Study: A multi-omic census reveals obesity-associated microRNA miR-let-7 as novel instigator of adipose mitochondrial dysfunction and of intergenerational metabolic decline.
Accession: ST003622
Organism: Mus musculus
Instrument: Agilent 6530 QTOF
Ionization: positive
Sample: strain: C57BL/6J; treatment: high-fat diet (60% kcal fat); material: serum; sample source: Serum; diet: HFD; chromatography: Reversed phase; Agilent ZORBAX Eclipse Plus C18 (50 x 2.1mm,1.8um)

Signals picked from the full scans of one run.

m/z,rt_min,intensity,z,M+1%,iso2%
304.298,8.44,7.1e2,-,-,-
859.604,8.44,3.1e3,-,-,-
114.067,8.44,1.5e3,-,-,-
443.312,8.44,1.5e3,-,-,-
435.332,8.44,1.1e3,-,-,-
293.175,8.45,3.8e3,-,-,-
57.071,8.45,1.3e3,-,-,-
459.275,8.45,1.0e3,-,-,-
426.311,8.45,9.2e2,-,-,-
182.188,8.45,8.4e2,-,-,-
274.274,8.45,8.0e2,-,-,-
147.982,8.45,1.0e3,-,-,-
405.296,8.45,9.9e2,-,-,-
407.205,8.45,8.7e2,-,-,-
147.080,8.46,7.9e2,-,-,-
124.087,8.46,7.3e2,-,-,-
455.296,8.47,1.7e3,-,-,-
894.486,8.47,1.1e3,-,-,-
122.092,8.47,1.3e3,-,-,-
178.122,8.47,7.2e2,-,-,-
284.332,8.48,7.5e2,-,-,-
276.170,8.48,1.1e3,-,-,-
294.178,8.48,9.8e2,-,-,-
601.443,8.48,9.4e2,-,-,-
501.167,8.48,7.7e2,-,-,-
145.115,8.49,9.4e2,-,-,-
447.346,8.49,2.2e3,-,-,-
663.453,8.49,9.7e2,-,-,-
703.480,8.50,1.2e3,-,-,-
121.171,8.50,1.3e3,-,-,-
473.273,8.50,9.1e2,-,-,-
900.449,8.50,7.8e2,-,-,-
261.133,8.50,7.4e2,-,-,-
242.927,8.51,1.0e3,-,-,-
770.859,8.51,8.0e2,-,-,-
895.488,8.51,7.5e2,-,-,-
435.333,8.51,9.4e2,-,-,-
471.262,8.51,8.8e2,-,-,-
450.324,8.51,7.1e2,-,-,-
417.300,8.52,1.9e3,1,34,-
195.122,8.52,7.7e2,-,-,-
458.279,8.53,1.5e3,-,-,-
114.067,8.53,1.3e3,-,-,-
722.508,8.53,9.1e2,-,-,-
360.342,8.53,7.8e2,-,-,-
480.240,8.54,1.5e3,-,-,-
145.080,8.55,1.8e3,-,-,-
184.984,8.55,8.2e2,-,-,-
274.274,8.55,7.4e2,-,-,-
271.185,8.55,1.7e3,-,-,-
678.475,8.55,8.0e2,-,-,-
329.194,8.55,7.2e2,-,-,-
406.203,8.56,1.6e3,-,-,-
860.619,8.56,1.7e3,-,-,-
150.027,8.56,1.1e3,-,-,-
263.077,8.56,7.9e2,-,-,-
702.872,8.57,8.6e2,-,-,-
128.151,8.58,8.2e2,-,-,-
663.462,8.58,7.1e2,-,-,-
448.356,8.58,7.0e2,-,-,-
276.168,8.59,1.3e3,-,-,-
147.076,8.59,9.8e2,-,-,-
435.330,8.59,9.5e2,-,-,-
124.087,8.59,7.0e2,-,-,-
458.284,8.59,1.4e3,-,-,-
473.275,8.60,8.2e2,-,-,-
861.620,8.60,7.5e2,-,-,-
997.691,8.60,1.0e3,-,-,-
471.271,8.61,8.1e2,-,-,-
459.280,8.61,7.3e2,-,-,-
456.298,8.61,7.1e2,-,-,-
501.169,8.62,8.3e2,-,-,-
217.106,8.63,1.5e3,-,-,-
766.539,8.63,8.5e2,-,-,-
663.449,8.63,7.4e2,-,-,-
422.326,8.64,2.0e3,-,-,-
430.912,8.64,1.5e3,-,-,-
122.093,8.64,1.3e3,-,-,-
722.511,8.64,8.4e2,-,-,-
274.274,8.64,7.1e2,-,-,-
485.191,8.65,1.4e3,-,-,-
271.158,8.65,8.0e2,-,-,-
227.123,8.66,1.3e3,-,-,-
239.147,8.66,7.2e2,-,-,-
100.156,8.66,1.4e3,-,-,-
227.126,8.66,1.4e3,-,-,-
899.438,8.66,1.1e3,-,-,-
184.986,8.66,9.8e2,-,-,-
158.154,8.66,8.8e2,-,-,-
498.902,8.67,1.6e3,-,-,-
294.181,8.68,9.7e2,-,-,-
838.838,8.68,9.1e2,-,-,-
195.123,8.68,7.4e2,-,-,-
455.306,8.69,1.8e3,-,-,-
702.862,8.70,9.9e2,-,-,-
178.124,8.70,7.0e2,-,-,-
145.078,8.70,2.1e3,-,-,-
417.301,8.70,1.7e3,-,-,-
150.028,8.70,9.0e2,-,-,-
894.486,8.70,7.4e2,1,67,-
861.624,8.70,7.2e2,-,-,-
663.453,8.71,9.8e2,-,-,-
438.501,8.71,9.5e2,-,-,-
999.696,8.71,8.0e2,-,-,-
304.300,8.71,7.3e2,-,-,-
342.373,8.71,1.7e3,-,-,-
273.165,8.71,7.0e2,-,-,-
340.362,8.72,1.6e3,-,-,-
985.709,8.72,7.1e2,-,-,-
473.279,8.72,7.1e2,-,-,-
468.418,8.73,3.0e3,1,39,-
257.305,8.73,9.3e2,-,-,-
261.133,8.73,9.1e2,-,-,-
513.392,8.73,8.5e2,-,-,-
540.447,8.73,7.5e2,-,-,-
1013.669,8.73,7.3e2,-,-,-
452.390,8.73,7.0e2,-,-,-
383.205,8.74,1.5e3,1,26,-
64.081,8.74,8.2e2,-,-,-
121.172,8.75,1.2e3,-,-,-
150.026,8.75,1.1e3,-,-,-
598.624,8.75,7.0e2,-,-,-
100.184,8.75,7.9e2,-,-,-
145.115,8.76,1.2e3,-,-,-
360.336,8.76,1.0e3,-,-,-
147.984,8.77,1.3e3,-,-,-
678.478,8.77,8.0e2,-,-,-
242.927,8.77,7.6e2,-,-,-
876.656,8.77,7.1e2,-,-,-
227.127,8.77,1.5e3,-,-,-
435.336,8.77,1.2e3,-,-,-
368.422,8.77,8.2e2,-,-,-
458.279,8.78,1.3e3,-,-,-
271.151,8.78,8.5e2,-,-,-
104.107,8.79,1.5e3,-,-,-
443.306,8.79,1.5e3,-,-,-
261.132,8.79,1.1e3,-,-,-
770.855,8.79,7.4e2,-,-,-
274.272,8.79,7.3e2,-,-,-
124.089,8.80,8.5e2,-,-,-
182.190,8.80,1.4e3,-,-,-
135.002,8.80,7.8e2,-,-,-
184.986,8.81,1.0e3,-,-,-
634.869,8.81,1.0e3,-,-,-
128.150,8.81,7.4e2,-,-,-
810.552,8.81,7.3e2,-,-,-
598.625,8.81,9.6e2,-,-,-
722.503,8.81,9.3e2,-,-,-
391.286,8.82,1.4e3,-,-,-
501.163,8.83,1.1e3,1,38,-
294.941,8.83,1.1e3,-,-,-
838.841,8.83,7.5e2,-,-,-
406.203,8.83,1.9e3,-,-,-
945.000,8.83,6.9e2,-,-,-
242.926,8.84,7.8e2,-,-,-
349.237,8.84,7.7e2,-,-,-
468.414,8.84,7.3e2,-,-,-
239.151,8.84,7.3e2,-,-,-
332.327,8.84,7.1e2,-,-,-
59.061,8.85,1.2e3,-,-,-
766.530,8.85,9.7e2,-,-,-
352.340,8.85,8.9e2,-,-,-
810.562,8.85,7.5e2,1,59,-
496.418,8.85,7.9e2,-,-,-
458.277,8.86,1.2e3,-,-,-
408.370,8.86,7.3e2,-,-,-
227.125,8.86,1.7e3,-,-,-
391.290,8.86,1.3e3,-,-,-
131.161,8.86,7.3e2,-,-,-
426.315,8.87,9.1e2,-,-,-
702.866,8.87,9.0e2,-,-,-
178.122,8.87,8.0e2,-,-,-
304.301,8.87,7.4e2,-,-,-
448.353,8.87,7.4e2,-,-,-
403.233,8.87,1.0e3,-,-,-
997.692,8.87,9.0e2,-,-,-
716.549,8.87,7.9e2,1,48,-
273.164,8.87,7.1e2,-,-,-
229.272,8.87,7.0e2,-,-,-
459.277,8.88,7.1e2,-,-,-
425.218,8.88,1.5e3,-,-,-
145.079,8.89,1.9e3,-,-,-
405.300,8.89,1.5e3,-,-,-
458.284,8.89,1.4e3,-,-,-
672.525,8.89,1.3e3,-,-,-
100.186,8.90,7.9e2,-,-,-
284.327,8.90,7.1e2,-,-,-
304.299,8.90,7.0e2,-,-,-
64.081,8.91,8.6e2,-,-,-
999.686,8.91,7.6e2,-,-,-
678.488,8.91,7.1e2,-,-,-
147.079,8.92,9.8e2,-,-,-
435.341,8.92,8.9e2,-,-,-
276.171,8.92,1.0e3,-,-,-
628.506,8.92,9.8e2,-,-,-
383.204,8.92,7.8e2,-,-,-
360.341,8.92,7.6e2,-,-,-
427.310,8.92,7.1e2,-,-,-
145.118,8.93,1.0e3,-,-,-
434.334,8.93,4.2e3,-,-,-
261.132,8.93,1.3e3,-,-,-
983.717,8.93,7.8e2,-,-,-
329.188,8.93,7.2e2,-,-,-
498.903,8.94,1.5e3,-,-,-
122.090,8.94,1.4e3,-,-,-
441.522,8.94,7.6e2,-,-,-
861.617,8.94,7.4e2,-,-,-
418.303,8.94,7.4e2,-,-,-
455.303,8.94,1.9e3,1,38,-
480.235,8.94,1.7e3,1,43,-
485.191,8.94,1.4e3,1,33,-
722.510,8.94,9.9e2,-,-,-
257.302,8.94,9.3e2,-,-,-
171.068,8.94,7.4e2,-,-,-
584.471,8.95,1.5e3,1,50,-
293.175,8.96,3.6e3,-,-,-
634.876,8.96,1.1e3,-,-,-
435.337,8.96,1.1e3,-,-,-
702.866,8.96,8.6e2,-,-,-
341.356,8.96,7.0e2,-,-,-
1014.679,8.96,6.9e2,-,-,-
294.938,8.96,1.3e3,-,-,-
242.925,8.96,1.0e3,-,-,-
861.607,8.96,8.0e2,-,-,-
360.338,8.96,7.8e2,-,-,-
263.073,8.96,7.2e2,-,-,-
540.445,8.97,2.2e3,1,27,-
391.285,8.97,1.5e3,-,-,-
276.167,8.97,1.1e3,-,-,-
217.105,8.97,2.1e3,-,-,-
770.850,8.97,8.4e2,-,-,-
422.325,8.98,1.4e3,-,-,-
273.167,8.98,9.4e2,-,-,-
294.175,8.98,8.7e2,-,-,-
999.687,8.98,7.1e2,-,-,-
457.341,8.99,2.7e3,1,36,-
369.299,8.99,2.1e3,-,-,-
496.422,8.99,2.0e3,1,32,-
364.342,8.99,1.4e3,1,41,-
501.374,8.99,1.1e3,1,53,-
90.935,8.99,9.1e2,-,-,-
992.736,8.99,7.3e2,-,-,-
408.370,8.99,2.5e3,1,24,-
452.394,8.99,2.3e3,1,33,-
413.323,8.99,1.9e3,1,37,-
150.026,8.99,1.0e3,-,-,-
501.168,9.00,1.0e3,-,-,-
385.280,9.00,7.6e2,-,-,-
340.358,9.01,1.9e3,-,-,-
459.276,9.01,8.1e2,-,-,-
331.206,9.01,7.3e2,-,-,-
124.086,9.02,8.5e2,-,-,-
271.152,9.02,7.4e2,-,-,-
342.373,9.03,1.5e3,-,-,-
100.156,9.03,1.5e3,-,-,-
391.283,9.03,1.2e3,-,-,-
426.315,9.03,9.2e2,-,-,-
466.531,9.03,7.3e2,-,-,-
998.698,9.03,8.6e2,-,-,-
352.336,9.04,1.1e3,-,-,-
257.307,9.04,7.7e2,-,-,-
923.011,9.04,1.6e3,-,-,-
270.976,9.04,7.1e2,-,-,-
195.123,9.05,1.0e3,-,-,-
406.203,9.06,2.0e3,-,-,-
1011.674,9.06,7.1e2,1,58,-
861.617,9.06,8.0e2,-,-,-
294.941,9.07,1.0e3,-,-,-
257.304,9.07,9.5e2,-,-,-
663.452,9.07,9.1e2,-,-,-
435.334,9.07,9.3e2,-,-,-
100.183,9.08,8.1e2,-,-,-
114.067,9.08,1.6e3,-,-,-
943.991,9.09,3.8e3,1,22,-
327.382,9.09,3.4e3,-,-,-
997.694,9.09,1.3e3,-,-,-
959.964,9.09,9.6e2,-,-,-
405.298,9.09,1.3e3,-,-,-
263.075,9.09,1.2e3,-,-,-
121.140,9.10,2.6e3,-,-,-
455.305,9.11,1.7e3,-,-,-
103.131,9.11,1.3e3,-,-,-
435.338,9.11,9.7e2,-,-,-
147.075,9.12,9.4e2,-,-,-
150.029,9.12,9.0e2,-,-,-
251.047,9.12,1.2e3,-,-,-
407.206,9.12,7.1e2,-,-,-
485.191,9.13,1.4e3,-,-,-
114.070,9.13,1.2e3,-,-,-
426.309,9.13,7.5e2,-,-,-
271.155,9.13,7.3e2,-,-,-
352.338,9.14,7.1e2,-,-,-
327.196,9.14,1.2e3,-,-,-
485.196,9.15,1.1e3,-,-,-
1013.670,9.15,1.0e3,-,-,-
448.350,9.15,9.7e2,-,-,-
360.343,9.17,7.7e2,-,-,-
722.508,9.17,9.2e2,-,-,-
136.052,9.17,8.0e2,-,-,-
426.317,9.18,7.3e2,-,-,-
145.079,9.18,1.9e3,-,-,-
340.362,9.18,1.7e3,-,-,-
498.901,9.18,1.5e3,-,-,-
147.983,9.18,1.4e3,-,-,-
899.442,9.18,1.2e3,1,55,-
147.079,9.18,1.0e3,-,-,-
229.272,9.18,8.6e2,-,-,-
459.278,9.19,1.0e3,-,-,-
722.503,9.19,1.0e3,-,-,-
455.309,9.20,1.6e3,-,-,-
261.135,9.20,1.1e3,-,-,-
158.155,9.20,8.3e2,-,-,-
227.125,9.21,1.9e3,-,-,-
329.197,9.21,6.9e2,-,-,-
702.862,9.22,9.8e2,-,-,-
455.318,9.22,2.3e3,1,34,-
340.359,9.22,1.9e3,-,-,-
447.346,9.22,1.8e3,-,-,-
770.857,9.22,7.5e2,-,-,-
362.927,9.23,1.7e3,-,-,-
634.882,9.23,1.1e3,-,-,-
565.335,9.23,7.2e2,-,-,-
455.310,9.23,1.8e3,1,44,-
405.301,9.23,1.5e3,-,-,-
443.306,9.23,1.4e3,-,-,-
944.997,9.23,8.8e2,-,-,-
274.276,9.23,7.6e2,-,-,-
899.433,9.24,1.1e3,-,-,-
838.837,9.24,7.4e2,-,-,-
352.338,9.24,9.0e2,-,-,-
135.005,9.24,7.7e2,-,-,-
678.482,9.24,7.4e2,-,-,-
959.961,9.25,7.8e2,-,-,-
362.924,9.25,1.9e3,-,-,-
1013.674,9.25,8.4e2,-,-,-
145.077,9.27,1.8e3,-,-,-
182.190,9.27,1.0e3,-,-,-
271.156,9.27,7.0e2,-,-,-
1042.802,9.27,6.9e2,-,-,-
941.712,9.28,7.6e2,-,-,-
331.209,9.28,7.1e2,-,-,-
159.027,9.29,1.4e3,-,-,-
263.080,9.29,1.3e3,-,-,-
294.937,9.29,1.1e3,-,-,-
446.885,9.29,8.3e2,-,-,-
128.150,9.29,7.2e2,-,-,-
122.092,9.30,1.7e3,-,-,-
135.001,9.30,7.2e2,-,-,-
422.327,9.30,1.3e3,-,-,-
997.688,9.30,1.0e3,-,-,-
147.079,9.30,8.8e2,-,-,-
298.344,9.32,7.1e2,-,-,-
426.319,9.32,7.0e2,-,-,-
275.167,9.33,3.3e3,-,-,-
766.529,9.33,8.9e2,-,-,-
501.166,9.33,1.3e3,-,-,-
418.304,9.33,7.4e2,-,-,-
368.423,9.33,7.2e2,-,-,-
121.170,9.34,1.1e3,-,-,-
456.312,9.34,7.3e2,-,-,-
150.027,9.34,7.2e2,-,-,-
136.061,9.35,7.1e2,-,-,-
242.926,9.35,1.3e3,-,-,-
242.929,9.36,1.2e3,-,-,-
64.081,9.36,1.2e3,-,-,-
261.132,9.36,1.0e3,-,-,-
158.153,9.36,7.2e2,-,-,-
861.615,9.36,7.1e2,-,-,-
158.964,9.36,1.8e3,-,-,-
114.068,9.36,1.4e3,-,-,-
178.122,9.36,1.1e3,-,-,-
702.865,9.36,8.4e2,-,-,-
182.192,9.37,1.0e3,-,-,-
271.149,9.37,7.4e2,-,-,-
227.126,9.38,1.8e3,-,-,-
422.328,9.38,1.2e3,-,-,-
65.020,9.38,9.4e2,-,-,-
459.274,9.38,8.7e2,-,-,-
294.941,9.38,1.2e3,-,-,-
145.111,9.39,1.1e3,-,-,-
147.079,9.39,9.2e2,-,-,-
340.358,9.40,1.1e3,-,-,-
417.299,9.40,1.6e3,-,-,-
135.004,9.40,7.3e2,-,-,-
242.928,9.42,1.2e3,-,-,-
443.311,9.42,1.0e3,-,-,-
1014.680,9.42,7.7e2,-,-,-
104.107,9.42,2.2e3,-,-,-
342.371,9.42,8.1e2,-,-,-
471.282,9.42,7.4e2,-,-,-
368.425,9.43,9.0e2,-,-,-
899.444,9.44,1.2e3,1,44,-
273.167,9.44,1.0e3,-,-,-
276.168,9.44,9.0e2,-,-,-
916.413,9.44,7.3e2,-,-,-
122.093,9.45,1.3e3,-,-,-
227.127,9.46,1.4e3,-,-,-
147.076,9.46,1.2e3,-,-,-
1013.667,9.46,1.1e3,-,-,-
145.170,9.47,9.0e2,-,-,-
